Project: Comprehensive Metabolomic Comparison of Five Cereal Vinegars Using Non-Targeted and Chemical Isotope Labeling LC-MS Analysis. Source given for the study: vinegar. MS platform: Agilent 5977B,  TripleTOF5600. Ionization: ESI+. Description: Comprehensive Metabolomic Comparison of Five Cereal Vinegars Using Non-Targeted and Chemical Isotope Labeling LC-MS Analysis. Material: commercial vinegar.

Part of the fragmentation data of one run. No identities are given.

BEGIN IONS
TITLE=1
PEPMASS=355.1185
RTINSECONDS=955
73.047 40
77.038 27
79.057 28
94.044 76
105.069 43
120.077 34
122.037 223
137.060 999
150.104 38
152.058 58
154.065 39
165.088 80
166.091 54
181.105 42
195.040 44
205.065 45
229.044 47
233.062 48
236.048 64
242.026 65
247.042 65
250.959 99
265.101 51
266.997 374
277.087 139
285.018 53
309.177 73
337.113 57
END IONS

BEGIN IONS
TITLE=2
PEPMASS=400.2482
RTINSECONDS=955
55.935 90
86.098 999
91.058 229
105.072 246
120.081 131
130.061 205
146.058 73
157.092 75
173.053 79
182.043 243
184.124 326
184.136 81
184.145 244
188.061 247
194.113 668
212.132 262
228.034 181
242.015 187
257.050 385
269.014 295
270.099 296
329.177 109
338.096 331
342.101 333
382.141 821
382.173 352
382.202 352
382.226 587
400.246 960
END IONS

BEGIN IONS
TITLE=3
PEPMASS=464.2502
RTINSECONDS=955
69.039 44
70.069 286
72.082 112
86.098 147
105.072 216
158.133 132
213.120 999
244.081 329
245.128 247
267.165 172
283.125 266
289.143 90
446.150 167
END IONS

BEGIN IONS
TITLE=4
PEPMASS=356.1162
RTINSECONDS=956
97.939 25
109.100 79
123.042 195
130.068 57
137.056 191
137.066 29
138.058 88
151.039 999
153.062 62
157.068 94
185.046 34
185.070 68
187.102 137
193.081 70
217.083 37
224.066 75
226.079 264
281.083 84
338.176 138
END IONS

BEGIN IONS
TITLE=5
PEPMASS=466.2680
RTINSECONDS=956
70.063 123
70.071 185
138.049 345
144.096 529
182.107 397
241.073 342
266.084 479
289.109 999
307.189 386
353.160 414
391.180 436
425.067 303
430.249 457
448.275 622
466.272 476
END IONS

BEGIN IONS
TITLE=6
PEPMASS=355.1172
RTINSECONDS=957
65.041 52
67.060 83
73.049 31
84.078 53
91.057 110
109.061 143
122.036 198
137.060 999
152.060 53
156.073 72
161.059 73
165.070 74
223.081 65
227.145 22
231.067 22
241.050 45
241.097 67
250.964 46
266.998 491
277.083 132
301.184 100
338.143 80
355.115 517
END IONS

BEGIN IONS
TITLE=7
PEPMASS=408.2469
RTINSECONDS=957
70.068 10
116.073 14
120.080 14
153.045 16
154.084 29
162.061 32
182.082 17
194.116 17
196.096 172
200.104 18
214.088 12
223.065 19
231.116 19
237.166 13
249.162 20
263.145 7
263.161 41
263.180 64
281.073 28
281.089 42
282.085 28
291.130 21
291.174 7
295.169 86
300.146 29
309.177 321
319.236 22
346.251 109
362.171 8
390.127 17
390.161 25
390.181 25
408.244 999
END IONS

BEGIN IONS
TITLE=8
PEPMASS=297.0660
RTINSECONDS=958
55.936 151
72.941 107
73.048 92
91.055 57
95.965 59
113.973 205
127.993 122
133.983 152
137.978 183
142.007 128
150.023 59
162.014 61
176.984 96
178.988 48
182.012 113
182.081 65
183.096 186
189.024 99
190.995 182
191.005 264
192.978 50
195.074 67
200.023 68
202.989 51
202.997 128
205.016 189
207.024 95
207.037 146
210.035 61
212.043 78
225.084 54
238.038 83
248.988 780
265.017 737
267.006 78
281.045 999
END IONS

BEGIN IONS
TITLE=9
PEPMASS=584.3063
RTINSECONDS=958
70.068 37
86.099 221
116.069 240
120.081 806
181.105 45
191.089 46
209.086 113
210.116 48
213.120 106
233.163 136
272.076 55
275.135 37
328.164 746
340.183 62
354.134 21
356.148 63
356.164 42
425.233 46
441.249 899
452.244 24
469.240 999
END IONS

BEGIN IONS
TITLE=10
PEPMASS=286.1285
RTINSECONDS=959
55.060 73
55.941 37
67.060 100
69.072 275
70.067 62
87.045 23
91.058 70
131.078 28
137.022 999
151.067 121
154.043 30
154.054 107
155.033 183
172.061 512
180.084 66
186.087 100
222.116 73
227.042 185
227.054 185
227.086 111
240.101 114
240.121 456
240.137 152
268.144 80
END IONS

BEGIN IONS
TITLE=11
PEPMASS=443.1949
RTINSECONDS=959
86.096 37
120.075 26
149.030 29
156.081 20
167.039 109
179.033 86
179.042 22
193.049 22
203.031 34
205.055 104
211.057 47
223.063 627
239.034 50
241.050 25
241.074 999
259.084 78
259.109 52
353.114 30
353.214 45
END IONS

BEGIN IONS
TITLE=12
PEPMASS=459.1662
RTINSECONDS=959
167.020 112
183.012 199
184.993 71
239.034 999
257.043 665
257.072 83
270.117 85
328.136 31
330.974 32
346.104 32
414.159 35
423.325 107
441.149 109
441.161 346
END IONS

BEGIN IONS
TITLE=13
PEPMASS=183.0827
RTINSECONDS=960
55.934 155
55.938 41
56.944 999
67.934 125
70.064 23
77.042 219
79.055 25
80.975 75
90.906 79
96.938 191
97.969 562
98.982 165
100.931 125
105.032 170
115.055 267
141.957 66
END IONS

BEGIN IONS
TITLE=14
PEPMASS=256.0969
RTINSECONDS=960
84.961 38
91.053 59
103.054 21
115.053 200
141.074 49
153.070 102
165.072 689
166.071 53
167.073 560
180.079 745
180.099 139
181.094 111
182.094 999
194.099 86
210.085 45
210.099 180
210.125 135
228.096 156
END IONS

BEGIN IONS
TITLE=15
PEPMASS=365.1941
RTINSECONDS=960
56.969 77
84.049 47
127.053 87
151.097 63
227.113 116
293.203 44
365.196 999
END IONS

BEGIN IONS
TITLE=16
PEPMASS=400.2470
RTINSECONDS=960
70.069 158
81.072 227
86.096 276
90.055 30
116.052 102
135.062 110
141.049 112
144.101 999
158.065 40
158.094 79
175.113 125
195.051 88
198.142 44
198.152 133
200.069 178
225.109 95
230.127 191
242.113 294
267.130 103
287.083 80
287.108 347
354.178 119
382.171 246
400.245 504
END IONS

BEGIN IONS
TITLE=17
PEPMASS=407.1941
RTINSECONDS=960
55.023 15
81.049 19
114.054 66
116.069 200
137.054 145
166.122 133
167.074 27
196.074 376
210.092 90
219.079 122
230.115 31
294.094 141
407.194 999
END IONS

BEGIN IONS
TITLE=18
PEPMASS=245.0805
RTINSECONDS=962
70.069 242
77.038 162
91.059 66
93.069 33
103.056 188
105.070 24
115.053 124
120.080 152
125.070 103
128.063 999
130.997 53
131.048 106
141.069 55
143.084 235
144.067 28
145.062 111
146.075 42
147.080 56
152.059 299
153.063 29
153.072 114
154.070 373
169.067 270
171.075 196
171.084 91
172.114 61
174.070 30
185.055 126
189.082 64
199.075 473
201.058 65
217.080 355
217.129 153
227.064 104
245.077 615
END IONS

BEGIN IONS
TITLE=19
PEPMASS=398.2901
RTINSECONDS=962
67.057 6
69.075 52
70.065 26
86.099 22
96.077 39
106.070 32
112.073 25
114.088 8
120.075 17
126.949 9
143.085 9
194.149 22
196.169 83
239.135 49
244.108 49
244.127 25
248.165 74
250.169 112
266.174 39
268.190 84
282.197 40
294.092 54
352.222 44
354.151 44
380.101 31
398.291 999
END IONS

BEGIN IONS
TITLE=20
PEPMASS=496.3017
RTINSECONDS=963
86.099 100
104.110 150
125.001 190
161.057 78
184.072 999
235.075 118
236.072 119
240.121 24
266.143 76
266.159 76
315.138 110
478.301 338
496.309 120
END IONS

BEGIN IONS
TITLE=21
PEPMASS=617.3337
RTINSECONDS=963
70.067 268
86.097 127
120.084 67
147.075 203
213.121 45
227.102 184
233.169 128
244.126 830
261.154 74
268.166 75
279.133 910
280.135 955
357.230 87
399.256 259
474.189 66
532.250 106
617.325 999
END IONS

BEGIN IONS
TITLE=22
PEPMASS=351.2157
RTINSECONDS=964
93.069 490
120.080 836
131.081 582
132.958 147
148.076 619
180.102 171
305.147 999
333.157 696
333.179 348
END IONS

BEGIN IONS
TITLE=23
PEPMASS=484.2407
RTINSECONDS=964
70.068 243
86.101 67
137.053 424
144.102 232
178.086 999
205.053 208
206.120 69
224.093 506
228.083 292
325.196 174
387.162 95
438.254 303
449.212 307
466.248 209
484.241 585
END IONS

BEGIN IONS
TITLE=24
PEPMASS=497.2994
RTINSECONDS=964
70.064 506
86.098 436
116.077 362
177.076 357
184.070 182
189.049 277
211.040 293
212.133 391
237.122 207
262.049 109
269.121 330
269.150 441
271.063 442
333.225 123
381.135 131
399.146 537
405.101 405
451.172 999
461.123 433
479.174 735
END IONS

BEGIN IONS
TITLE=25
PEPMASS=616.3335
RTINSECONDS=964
70.067 140
86.097 47
214.141 26
233.121 64
279.131 999
END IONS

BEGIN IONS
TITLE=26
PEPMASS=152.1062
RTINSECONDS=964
51.026 108
65.034 81
65.044 183
71.953 43
77.041 265
81.070 181
91.057 553
93.057 583
94.067 98
96.047 99
110.057 317
122.058 556
123.058 56
136.075 999
137.082 885
152.109 186
END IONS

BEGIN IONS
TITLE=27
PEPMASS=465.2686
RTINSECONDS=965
70.069 415
84.045 20
86.100 82
144.100 908
151.074 81
181.085 30
181.098 89
257.194 442
271.198 73
274.189 110
299.130 76
402.167 44
403.191 89
419.176 90
419.233 90
429.247 183
447.192 140
465.266 999
END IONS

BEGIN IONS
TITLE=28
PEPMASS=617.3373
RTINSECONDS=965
70.065 343
86.099 159
169.093 178
183.149 46
213.127 200
235.141 52
244.131 374
260.121 220
264.134 167
279.134 999
280.140 543
357.138 258
399.253 137
502.264 306
571.216 163
581.193 329
599.173 251
617.345 849
END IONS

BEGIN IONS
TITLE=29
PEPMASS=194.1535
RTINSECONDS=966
58.070 144
69.034 134
77.045 591
78.037 191
79.054 144
80.055 48
94.064 733
95.071 105
107.047 999
123.066 863
134.896 345
135.041 909
150.092 198
END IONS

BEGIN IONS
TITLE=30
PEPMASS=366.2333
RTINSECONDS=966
70.064 61
86.094 14
122.057 48
122.098 64
133.068 17
134.093 17
136.076 17
143.054 52
150.050 54
166.125 56
178.077 146
207.109 42
226.108 22
234.108 22
252.121 139
253.121 232
302.144 101
306.183 77
306.211 268
348.137 27
348.164 109
366.234 999
END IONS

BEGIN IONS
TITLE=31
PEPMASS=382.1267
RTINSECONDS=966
106.070 68
128.061 43
170.094 49
186.093 39
188.066 52
188.114 130
199.108 27
212.111 41
214.092 104
215.088 83
216.112 160
244.097 999
364.205 81
382.130 753
END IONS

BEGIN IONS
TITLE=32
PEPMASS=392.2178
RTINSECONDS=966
57.075 26
71.089 43
79.059 46
86.094 32
86.100 64
104.059 70
120.077 150
121.029 75
135.121 90
148.075 63
149.023 999
150.025 647
161.059 44
167.032 67
198.097 145
214.867 101
227.081 155
253.179 27
259.137 28
318.090 31
321.246 123
332.159 31
374.207 199
392.214 797
END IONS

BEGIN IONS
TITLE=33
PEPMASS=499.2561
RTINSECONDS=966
70.066 15
72.084 15
144.107 43
373.070 35
453.238 228
481.140 39
481.192 353
481.308 157
499.251 999
END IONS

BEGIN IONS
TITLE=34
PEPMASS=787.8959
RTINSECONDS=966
169.096 49
279.100 63
528.088 86
613.287 278
787.889 999
END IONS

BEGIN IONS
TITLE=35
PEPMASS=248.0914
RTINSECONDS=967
70.070 110
71.945 149
91.056 241
115.053 636
117.068 914
126.090 49
128.062 162
130.074 25
145.060 423
161.960 28
165.912 85
202.085 999
230.137 133
END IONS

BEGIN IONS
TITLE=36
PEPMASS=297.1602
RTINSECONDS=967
73.049 102
81.032 51
86.099 31
95.052 62
138.056 338
140.050 36
141.064 45
154.061 75
162.967 38
176.979 30
178.990 30
179.005 70
180.133 40
181.079 191
182.082 372
183.089 51
188.985 41
189.021 31
191.000 238
192.976 83
193.072 31
195.084 126
203.002 43
205.015 107
207.028 70
208.062 43
208.090 32
209.025 60
248.985 600
251.141 65
251.161 95
265.018 548
279.138 163
279.155 244
281.048 999
297.156 329
END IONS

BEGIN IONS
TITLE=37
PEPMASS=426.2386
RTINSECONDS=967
86.095 136
103.056 81
120.081 999
126.088 38
126.095 134
148.068 28
154.083 421
165.048 87
166.089 22
212.084 66
233.162 87
249.131 54
249.161 36
258.079 36
267.152 739
267.173 314
279.166 104
295.133 146
295.151 175
362.196 43
366.146 22
381.124 22
390.223 22
408.271 92
426.238 187
END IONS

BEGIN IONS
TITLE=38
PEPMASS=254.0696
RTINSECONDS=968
54.989 34
56.966 111
71.955 280
81.006 66
83.980 34
94.062 80
97.076 54
97.965 73
98.975 999
110.070 39
120.080 20
136.077 64
141.054 87
153.010 68
153.022 405
208.120 79
224.138 55
END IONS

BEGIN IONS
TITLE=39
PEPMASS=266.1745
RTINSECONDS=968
55.060 18
91.052 16
95.034 11
95.042 11
96.047 24
97.066 11
100.929 11
122.058 205
123.068 215
137.082 51
148.073 33
152.107 414
181.087 15
192.131 38
220.131 16
230.057 25
236.124 125
237.130 38
248.130 60
266.171 999
END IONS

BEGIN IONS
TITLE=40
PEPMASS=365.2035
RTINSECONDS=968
91.054 15
93.069 20
122.097 17
139.030 31
148.107 25
205.045 22
206.122 45
234.117 24
252.120 690
276.210 26
365.202 999
END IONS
